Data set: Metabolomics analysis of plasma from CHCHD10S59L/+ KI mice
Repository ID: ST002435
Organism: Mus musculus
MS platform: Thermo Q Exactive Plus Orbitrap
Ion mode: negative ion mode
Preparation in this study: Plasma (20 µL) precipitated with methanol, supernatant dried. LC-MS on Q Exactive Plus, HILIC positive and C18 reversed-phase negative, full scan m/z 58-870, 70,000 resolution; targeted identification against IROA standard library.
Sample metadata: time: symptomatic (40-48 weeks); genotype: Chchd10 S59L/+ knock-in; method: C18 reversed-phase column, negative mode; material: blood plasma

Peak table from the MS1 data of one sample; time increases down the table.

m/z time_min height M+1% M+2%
497.212 10.77 1.7e5 - -
259.119 10.77 1.4e5 - -
367.069 10.77 6.2e5 18 -
271.156 10.78 3.5e5 23 -
267.144 10.78 2.2e5 - -
360.052 10.78 1.6e5 - -
253.085 10.78 1.5e5 - -
118.926 10.79 3.3e5 - -
323.040 10.79 1.4e5 - -
362.173 10.79 2.8e5 - -
266.152 10.80 5.5e5 - -
221.082 10.80 3.7e5 18 -
333.136 10.81 3.8e5 - -
245.140 10.81 3.0e5 - -
183.102 10.81 1.6e5 - -
211.134 10.82 2.0e5 - -
258.936 10.82 1.5e5 - -
322.048 10.83 5.1e5 - -
377.071 10.83 1.5e5 - -
256.939 10.83 2.6e5 - -
313.166 10.83 4.8e5 18 -
335.149 10.83 1.4e5 - -
256.192 10.84 6.5e5 15 -
190.948 10.84 2.8e5 - -
188.951 10.84 3.8e5 - -
389.032 10.84 3.6e5 - -
118.926 10.84 3.1e5 - -
146.960 10.85 5.8e5 - -
417.214 10.85 2.6e5 - -
429.190 10.85 2.1e5 - -
144.961 10.85 1.6e5 - -
329.177 10.86 1.5e5 22 -
314.198 10.86 1.4e5 22 -
267.122 10.87 4.7e5 18 -
299.148 10.87 2.4e5 15 -
231.160 10.87 2.0e5 - -
331.177 10.88 1.5e5 - -
180.102 10.88 1.4e5 - -
259.155 10.88 2.6e5 - -
229.144 10.90 3.9e5 18 -
164.927 10.90 5.5e5 - -
303.182 10.91 1.7e5 - -
272.187 10.91 1.5e5 - -
269.138 10.91 2.2e5 - -
207.967 10.91 1.4e5 - -
317.099 10.91 1.8e5 - -
249.111 10.92 6.2e5 14 -
314.123 10.92 1.8e5 - -
335.102 10.93 1.7e5 - -
193.086 10.93 4.4e5 14 -
183.138 10.93 3.1e5 - -
245.049 10.94 3.3e5 - -
298.175 10.94 3.1e5 - -
381.184 10.94 1.8e5 - -
477.160 10.94 1.4e5 - -
114.933 10.94 6.7e5 - -
255.124 10.94 2.0e5 21 -
313.120 10.95 8.3e5 - -
146.960 10.95 4.9e5 - -
319.153 10.95 3.5e5 19 -
177.091 10.95 5.6e5 13 -
507.342 10.95 4.1e5 25 -
225.150 10.95 2.8e5 - -
508.110 10.95 2.6e5 - -
256.156 10.95 2.3e5 - -
576.097 10.95 1.4e5 - -
264.159 10.95 8.3e5 - -
372.135 10.95 7.2e5 17 -
371.105 10.95 2.4e5 - -
368.123 10.95 1.7e5 - -
332.146 10.95 1.6e5 - -
382.095 10.95 1.4e5 - -
446.139 10.96 8.8e5 19 -
440.122 10.96 5.0e5 18 -
300.135 10.96 4.3e5 19 49
118.926 10.96 3.6e5 - -
326.129 10.96 3.3e5 20 -
575.330 10.96 1.8e5 34 -
117.918 10.96 7.9e5 - -
278.153 10.96 2.1e5 - -
213.149 10.96 1.9e5 - -
129.018 10.96 1.6e5 - -
146.960 10.97 5.0e5 - -
229.018 10.97 3.7e5 - -
379.155 10.97 3.5e5 - -
514.127 10.97 3.0e5 30 -
309.133 10.97 2.6e5 - -
343.104 10.97 1.8e5 - -
100.925 10.98 2.7e5 - -
314.198 10.99 1.6e5 - -
329.245 10.99 1.5e5 - -
415.198 10.99 1.4e5 - -
261.026 11.00 2.0e5 - -
257.176 11.02 5.8e5 15 -
273.135 11.02 1.6e5 - -
191.107 11.02 2.1e5 - -
309.171 11.02 1.4e5 - -
209.154 11.03 4.7e5 15 -
323.148 11.04 6.6e5 17 -
437.216 11.04 3.1e5 - -
